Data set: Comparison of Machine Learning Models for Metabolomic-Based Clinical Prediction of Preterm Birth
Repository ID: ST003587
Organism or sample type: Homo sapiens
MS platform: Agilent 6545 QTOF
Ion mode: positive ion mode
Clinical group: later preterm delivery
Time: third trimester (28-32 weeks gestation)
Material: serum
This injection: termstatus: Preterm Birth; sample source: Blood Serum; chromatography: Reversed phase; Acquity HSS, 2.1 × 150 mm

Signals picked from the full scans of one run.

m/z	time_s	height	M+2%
279.156	383	1.1e3	-
212.164	383	8.6e2	-
299.145	383	7.7e2	-
353.704	383	7.6e2	-
235.093	384	2.0e3	-
190.086	384	1.0e3	-
609.343	384	8.7e2	-
230.174	384	6.6e2	-
130.065	384	6.5e2	-
254.172	384	7.2e2	-
375.217	385	2.2e3	-
279.119	385	8.2e2	-
365.156	385	6.5e2	-
727.442	386	1.2e3	-
252.123	386	1.2e3	-
342.106	386	9.2e2	-
389.249	386	3.3e3	-
563.302	386	1.7e3	-
285.130	386	6.9e2	-
397.229	387	2.2e3	-
134.096	387	1.4e3	-
653.369	387	7.1e2	-
265.104	387	6.6e2	-
293.135	387	2.3e3	-
242.247	387	1.4e3	-
771.469	387	7.2e2	-
243.156	388	3.1e3	-
195.099	388	1.3e3	-
329.156	388	7.3e2	-
341.193	389	7.2e2	-
191.104	389	3.4e3	-
246.242	389	2.2e3	-
433.275	389	2.3e3	-
340.208	390	1.6e3	-
241.104	390	7.0e2	-
607.327	390	8.2e2	-
419.744	391	9.4e2	-
244.263	391	8.8e2	-
441.757	391	7.2e2	-
214.143	391	6.7e2	-
